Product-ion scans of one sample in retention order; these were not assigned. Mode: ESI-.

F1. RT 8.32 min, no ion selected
strong (>30%): 358.62 339.26 419.29 344.88 399.25 805.59 428.00 375.33
medium (5-30%): 779.25 733.00 324.75 304.00 441.50

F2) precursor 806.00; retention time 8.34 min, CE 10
strong (>30%): 765.91 805.83 561.95 426.94 785.81 746.44 745.44 356.98 510.00 255.20 725.90 642.00 404.02
medium (5-30%): 745.88 332.05 489.92 535.93 661.88 316.33 596.05 448.91 557.90

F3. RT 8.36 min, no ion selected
strong (>30%): 359.00 805.13
medium (5-30%): 322.43 779.18 302.67 467.00 624.80 458.00 489.40 531.85 372.00 388.00
weak (<5%): 451.29

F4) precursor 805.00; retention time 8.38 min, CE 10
strong (>30%): 804.90 745.44 636.85 438.99 366.94 580.83 606.93 620.88 510.91 316.91 494.94 602.91 448.88 496.92 643.00
medium (5-30%): 397.10 640.98 460.88 600.88 684.87 784.79 302.95

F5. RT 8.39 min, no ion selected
strong (>30%): 341.57 322.81 444.88
medium (5-30%): 358.95 558.00 511.76 779.75 808.00 377.70 492.80 746.00 528.00 390.00 453.60
weak (<5%): 419.15 362.50

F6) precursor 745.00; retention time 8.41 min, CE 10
strong (>30%): 744.89 540.93 724.88 560.89 624.91 604.89 520.95 476.85 518.96
medium (5-30%): 664.91 305.05 478.88 578.97 684.81 465.08 704.88 580.90 454.97 492.90 375.02 413.01 456.94

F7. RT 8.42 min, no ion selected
strong (>30%): 358.83 339.12 302.33 581.00 404.75 748.86
medium (5-30%): 473.00 314.86 370.75 455.00 531.83 804.17 461.25 398.76 323.00 418.15 647.64 351.50 488.71 717.71

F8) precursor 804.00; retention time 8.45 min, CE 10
strong (>30%): 744.41 803.88 506.27 579.85 281.22 619.91 783.85 426.85 455.96 559.87 536.80 508.01 255.18
medium (5-30%): 477.85 804.34 514.83 452.81 506.89 587.96 321.95 340.07 703.88

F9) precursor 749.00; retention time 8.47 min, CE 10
strong (>30%): 748.87 728.85 346.95 504.92 464.87 542.93 588.86 564.95 688.87 423.01 509.03 578.90 562.86 298.96 516.96
medium (5-30%): 626.90 414.97 474.90 580.94 608.89 303.05 514.92

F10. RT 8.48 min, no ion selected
strong (>30%): 364.25 778.60 439.12 719.00 358.94 388.92 418.20 398.76 806.36 558.14 654.00
medium (5-30%): 370.82 379.19 402.40 517.25 532.40 318.50 442.00

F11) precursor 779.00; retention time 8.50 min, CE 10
strong (>30%): 778.93 574.91 594.89 494.96 554.93 738.88 658.90 758.84 321.00 718.87 300.97 313.10 372.94 378.94 340.96 344.95
medium (5-30%): 550.94 375.04 698.97 452.85 482.90 515.00

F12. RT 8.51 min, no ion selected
strong (>30%): 335.00 419.15 778.47 340.41 322.71
medium (5-30%): 368.88 363.00 404.71 539.00 688.00 804.91 353.40 431.50 672.40 445.64 380.00 427.50 506.71 750.71
weak (<5%): 300.50

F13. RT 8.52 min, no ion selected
strong (>30%): 429.21 779.57 531.89 423.73 444.87
medium (5-30%): 321.18 805.25 338.80 756.00 411.18 302.00 326.60 343.40 437.40 719.60 334.50 406.00 724.20 418.71 750.71
weak (<5%): 314.50 481.50

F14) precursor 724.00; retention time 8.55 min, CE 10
strong (>30%): 723.89 347.00 663.90 430.96
medium (5-30%): 367.05 560.45 683.97 406.85 579.86 360.05 507.95 411.93 432.90 625.82 305.72 563.85 343.85 376.00 382.05 420.92 595.90 387.96

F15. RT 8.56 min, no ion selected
strong (>30%): 358.96 395.41 367.06 405.00 579.25 779.09
medium (5-30%): 313.25 378.20 419.50 319.35 601.31 788.57 340.18 443.00 538.00 805.80 718.50 334.64 354.50 380.00

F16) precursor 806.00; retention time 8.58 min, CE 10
strong (>30%): 541.94 805.84 501.89 601.92 746.51 685.82 419.08 745.85 463.90 806.07 381.92 627.95 745.36 403.94 438.95 561.81
medium (5-30%): 481.01 483.80 570.00 255.15 380.02 533.90

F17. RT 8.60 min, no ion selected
strong (>30%): 358.20 339.84 399.45 644.00 378.87 389.33 805.13 778.70 770.25 490.88 717.60
medium (5-30%): 301.14 325.83 321.00 483.00 350.75 420.56 532.64 344.80 406.50 427.29 506.71

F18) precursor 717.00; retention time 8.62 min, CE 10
strong (>30%): 716.85 492.99 676.90 512.94 572.86 696.95 452.93 556.91 444.91
medium (5-30%): 596.87 550.89 636.91 472.92 552.90 408.94 656.94 432.93 514.90 410.93 416.97 590.86 616.95

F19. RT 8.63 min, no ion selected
strong (>30%): 805.56 335.13 358.71 446.00 398.87 319.40 324.29
medium (5-30%): 426.50 338.17 387.40 301.20 555.50 699.20 779.50

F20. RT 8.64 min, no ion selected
strong (>30%): 358.85 423.24 402.29 378.13 419.13 779.16 363.00
medium (5-30%): 342.00 448.12 634.89 301.33 553.00 565.18 314.75 452.00 743.50 322.88 720.85 805.85 406.00
weak (<5%): 459.50

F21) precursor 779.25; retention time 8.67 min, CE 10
strong (>30%): 474.93 658.88 738.90 432.85 554.89 758.88 719.38 462.90 534.85 484.94 352.95 255.35 512.88 612.82 614.97 574.92 514.88 530.89 634.89 506.85 486.93 548.89

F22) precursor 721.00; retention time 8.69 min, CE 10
strong (>30%): 720.91 700.92 640.91 403.01 496.94 556.91 462.97 536.91 597.01 660.88 516.90
medium (5-30%): 411.02 600.98 561.05 702.96 400.90 414.93 580.88 468.95 365.06 416.94 552.93

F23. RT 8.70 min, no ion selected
strong (>30%): 322.00 462.00 359.11 777.92 450.86 301.67 422.69 389.50 533.50 634.00
medium (5-30%): 316.00 436.75 442.88 756.60 351.15 402.67 427.85 339.00 819.29 384.50 396.50

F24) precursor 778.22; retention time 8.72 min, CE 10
strong (>30%): 255.23 718.38
medium (5-30%): 480.20 717.93 487.96 629.88 565.83 591.88 440.87 657.97 777.84 482.82 697.94 404.01 421.01 481.96 411.02 553.93 634.39 637.88 513.95 596.00

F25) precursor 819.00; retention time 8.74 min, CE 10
strong (>30%): 798.93 461.87 451.01 534.88 614.89 473.17 410.87 453.00 758.92 354.95 818.84 396.90 514.89 819.10 470.88 504.89 694.88 610.86 414.94 572.95 634.94 718.81

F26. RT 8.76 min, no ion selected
strong (>30%): 778.83 322.00 358.60 425.17 805.25 334.86 446.00 340.00 552.67 400.86 649.00
medium (5-30%): 746.31 555.00 368.00 630.00 579.64 351.50 536.00 315.50

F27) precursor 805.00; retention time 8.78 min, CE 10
strong (>30%): 804.87 784.84 620.95 548.98 446.92 493.12 538.89 644.95 537.02
medium (5-30%): 534.85 255.23 533.02 680.94 744.87 352.99 578.90 600.97 514.97 516.95 560.94 590.85 684.83

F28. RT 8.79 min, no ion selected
strong (>30%): 358.39 778.16 346.50 481.91 805.88 458.50 762.00
medium (5-30%): 420.62 301.05 436.69 487.00 750.00 380.75 511.91 409.71 428.71 318.00 399.20 452.20 577.80 644.20 720.00

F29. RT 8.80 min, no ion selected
strong (>30%): 379.40 338.71 385.22 804.94 778.65 407.00 417.31
medium (5-30%): 360.86 427.50 422.24 744.75 511.00 394.00 462.29 537.71

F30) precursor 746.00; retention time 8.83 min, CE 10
strong (>30%): 745.89 705.84 525.88 661.34 725.91 407.89 746.20 481.96 561.91 583.93
medium (5-30%): 645.90 559.89 305.05 314.03 428.93 665.91 501.90 521.87 362.95 517.98 541.97 316.08

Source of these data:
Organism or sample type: Mus musculus
MS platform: ABI Sciex 5500 QTrap
Preparation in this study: Lens homogenized in PBS, chloroform/methanol extraction with NaCl phase separation, dried organic phase reconstituted in chloroform/methanol; reversed-phase C18 LC, negative mode on ABI Sciex 5500 QTrap (EMS with IDA, precursor scans).
Genotype: wild type
Method: precursor scan 255, negative mode, C18
Material: embryonic eye lens
Time: embryonic day 18.5
Sample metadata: chromatography: Reversed phase; Thermo Accucore C18 (100 x 4.6mm, 2um)
Title: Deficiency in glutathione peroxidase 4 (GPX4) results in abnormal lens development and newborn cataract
